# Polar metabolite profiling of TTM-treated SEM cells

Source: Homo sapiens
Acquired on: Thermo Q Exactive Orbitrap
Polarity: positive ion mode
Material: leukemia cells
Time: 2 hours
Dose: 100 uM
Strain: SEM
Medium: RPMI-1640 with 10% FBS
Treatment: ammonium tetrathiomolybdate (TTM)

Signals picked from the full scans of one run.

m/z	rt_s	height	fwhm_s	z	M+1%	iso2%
287.124	583	2.3e5	38	-	-	-
185.045	583	2.2e5	13	-	-	-
343.115	583	1.9e5	28	-	-	-
153.103	583	1.6e5	26	-	-	-
536.167	583	1.5e5	12	-	-	-
370.135	584	4.0e5	21	-	-	-
273.072	584	3.7e5	16	-	-	-
543.028	584	3.1e5	21	-	-	-
355.012	584	2.8e5	14	-	-	-
716.159	584	2.2e5	12	-	-	-
462.363	584	2.0e5	46	-	-	-
239.067	584	2.0e5	24	-	-	-
188.092	584	2.0e5	52	-	-	-
227.103	584	1.2e5	12	-	-	-
366.140	584	1.1e5	12	-	-	-
88.040	585	6.6e5	23	-	-	-
530.057	585	3.5e5	17	-	-	-
376.028	585	3.2e5	15	-	-	-
224.056	585	2.0e5	13	-	-	-
430.041	585	2.0e5	14	-	-	-
203.056	585	1.8e5	7	-	-	-
372.093	585	1.7e5	21	-	-	-
309.080	585	1.7e5	10	-	-	-
191.103	585	1.6e5	12	-	-	-
713.122	585	1.6e5	8	-	-	-
185.071	586	8.9e5	39	-	-	-
380.120	586	6.4e5	117	-	-	-
274.069	586	3.8e5	12	-	-	-
145.170	586	2.5e5	159	-	-	-
74.024	586	2.4e5	26	-	-	-
440.141	586	1.9e5	18	-	-	-
210.101	586	1.9e5	51	-	-	-
357.009	586	1.8e5	7	-	-	-
140.011	586	1.7e5	17	-	-	-
196.061	586	1.7e5	10	-	-	-
311.088	586	1.3e5	12	-	-	-
310.114	587	8.2e5	39	-	-	-
173.021	587	5.8e5	13	-	-	-
234.077	587	4.5e5	16	-	-	-
690.136	587	3.5e5	17	-	-	-
404.120	587	3.2e5	16	-	-	-
198.040	587	2.1e5	7	-	-	-
336.141	587	1.8e5	14	-	-	-
120.102	587	1.8e5	47	-	-	-
146.082	587	1.6e5	9	-	-	-
166.027	587	1.5e5	17	-	-	-
129.103	587	1.4e5	37	-	-	-
98.984	589	5.5e5	29	-	-	-
222.030	590	7.1e5	32	-	-	-
166.064	590	5.6e5	6	-	-	-
448.049	590	2.8e5	13	-	-	-
357.082	590	1.9e5	17	-	-	-
312.072	590	1.6e5	16	-	-	-
394.098	590	1.1e5	9	-	-	-
174.077	591	6.3e5	38	-	-	-
286.104	591	5.0e5	16	-	-	-
214.035	591	4.2e5	16	-	-	-
221.085	591	3.8e5	25	-	-	-
611.104	591	3.6e5	18	-	-	-
269.077	591	3.3e5	18	-	-	-
254.066	591	2.7e5	36	-	-	-
139.018	591	2.0e5	8	-	-	-
237.170	591	1.8e5	169	-	-	-
284.198	591	1.6e5	13	-	-	-
303.083	591	1.6e5	12	-	-	-
169.170	591	1.1e5	12	-	-	-
279.119	592	4.3e5	22	-	-	-
161.056	592	3.6e5	16	-	-	-
210.061	592	1.8e5	14	-	-	-
399.087	592	1.3e5	8	-	-	-
128.144	592	1.2e5	12	-	-	-
450.020	593	3.0e5	24	-	-	-
489.117	594	7.9e5	13	1	31	-
277.151	594	5.0e5	15	-	-	-
284.033	594	1.5e5	8	-	-	-
965.102	594	1.4e5	14	-	-	-
296.132	594	1.3e5	12	-	-	-
359.062	595	6.7e5	18	-	-	-
321.054	595	2.7e5	15	-	-	-
366.084	595	1.5e5	14	-	-	-
184.054	595	1.5e5	5	-	-	-
241.082	595	1.2e5	10	-	-	-
379.107	597	2.1e5	24	-	-	-
227.067	597	1.7e5	50	-	-	-
144.175	597	1.6e5	110	-	-	-
100.076	597	1.2e5	14	-	-	-
315.072	597	1.1e5	8	-	-	-
609.094	598	7.0e5	14	-	-	-
161.129	598	6.7e5	23	-	-	-
245.114	598	5.6e5	15	-	-	-
488.138	598	3.4e5	16	-	-	-
263.077	598	2.2e5	21	-	-	-
576.179	598	2.1e5	29	-	-	-
212.044	598	1.9e5	15	-	-	-
294.055	598	1.9e5	36	-	-	-
271.104	598	1.7e5	21	-	-	-
301.054	598	1.6e5	7	-	-	-
418.099	598	1.6e5	9	-	-	-
361.125	598	1.6e5	36	-	-	-
240.051	598	1.4e5	10	-	-	-
264.055	598	1.1e5	10	-	-	-
405.011	599	3.3e5	13	-	-	-
320.109	599	2.3e5	15	-	-	-
166.059	599	2.3e5	20	-	-	-
421.337	599	1.7e5	14	-	-	-
243.050	599	1.7e5	12	-	-	-
433.146	599	1.4e5	14	-	-	-
374.109	600	7.9e5	27	-	-	-
138.055	600	7.4e5	18	-	-	-
360.141	600	4.0e5	15	-	-	-
396.065	600	3.3e5	21	-	-	-
791.157	600	3.2e5	14	-	-	-
625.117	600	2.4e5	15	-	-	-
166.083	600	2.4e5	21	-	-	-
170.118	600	1.8e5	16	-	-	-
813.139	600	1.7e5	10	-	-	-
287.159	600	1.4e5	7	-	-	-
167.069	601	6.0e5	21	-	-	-
610.094	601	2.4e5	13	-	-	-
377.160	601	2.3e5	16	-	-	-
542.137	601	2.1e5	16	-	-	-
321.130	601	1.9e5	45	-	-	-
103.039	601	1.5e5	15	-	-	-
399.055	601	1.3e5	15	-	-	-
394.135	602	6.4e5	29	-	-	-
339.121	602	5.1e5	15	-	-	-
630.072	602	4.7e5	16	-	-	-
192.068	602	2.6e5	27	-	-	-
72.045	602	2.6e5	33	-	-	-
615.156	602	2.1e5	14	-	-	-
155.107	602	1.6e5	23	-	-	-
482.407	602	1.2e5	22	-	-	-
279.130	604	2.9e5	14	-	-	-
422.037	604	2.7e5	16	-	-	-
433.097	604	2.4e5	51	-	-	-
324.060	604	2.1e5	14	-	-	-
377.120	604	1.9e5	36	-	-	-
276.119	604	1.5e5	28	-	-	-
356.098	604	1.3e5	42	-	-	-
166.066	605	7.5e5	12	-	-	-
270.045	605	5.2e5	24	-	-	-
435.101	605	2.8e5	22	-	-	-
361.103	605	2.7e5	12	-	-	-
260.054	605	2.5e5	8	-	-	-
179.075	605	1.6e5	9	-	-	-
116.144	605	1.6e5	22	-	-	-
442.121	605	1.1e5	9	-	-	-
207.098	605	1.1e5	9	-	-	-
345.093	605	1.0e5	7	-	-	-
265.112	606	7.5e5	36	1	16	-
117.114	606	3.6e5	21	-	-	-
757.090	606	2.1e5	14	-	-	-
229.083	606	1.9e5	27	-	-	-
313.144	606	1.7e5	57	-	-	-
284.033	606	1.6e5	10	-	-	-
269.049	606	1.4e5	20	-	-	-
395.996	606	1.4e5	13	-	-	-
114.116	606	1.3e5	21	-	-	-
163.076	606	1.0e5	10	-	-	-
122.072	607	2.6e5	23	-	-	-
244.049	607	2.1e5	17	-	-	-
371.109	607	1.5e5	15	-	-	-
436.109	607	1.4e5	12	-	-	-
128.144	607	1.2e5	8	-	-	-
123.041	608	1.9e5	133	-	-	-
109.102	608	1.6e5	9	-	-	-
323.117	608	1.4e5	8	-	-	-
123.092	608	1.1e5	13	-	-	-
132.102	608	1.1e5	8	-	-	-
363.093	608	9.3e4	7	-	-	-
196.082	609	4.7e5	30	-	-	-
340.065	609	2.7e5	14	-	-	-
178.123	609	2.4e5	118	-	-	-
157.134	609	1.5e5	36	-	-	-
252.049	609	1.5e5	6	-	-	-
215.056	610	5.0e5	14	-	-	-
416.003	610	1.2e5	16	-	-	-
233.066	612	5.3e5	15	-	-	-
231.098	612	4.8e5	16	-	-	-
278.124	612	3.1e5	17	-	-	-
295.212	612	1.6e5	52	-	-	-
189.087	613	1.6e5	13	-	-	-
143.082	613	1.5e5	15	-	-	-
173.045	614	2.7e5	15	-	-	-
360.114	614	2.0e5	30	-	-	-
356.130	614	1.6e5	21	-	-	-
461.141	614	1.6e5	22	-	-	-
395.131	614	1.4e5	8	-	-	-
277.140	614	1.4e5	7	-	-	-
220.046	614	1.4e5	9	-	-	-
382.099	614	1.2e5	7	-	-	-
181.061	614	1.1e5	7	-	-	-
456.136	614	1.1e5	6	-	-	-
249.046	615	6.2e5	15	-	-	-
289.054	615	5.5e5	14	-	-	-
215.067	615	2.7e5	34	-	-	-
305.028	615	1.9e5	12	-	-	-
249.120	615	1.8e5	28	-	-	-
171.041	615	1.8e5	16	-	-	-
428.141	615	1.6e5	44	-	-	-
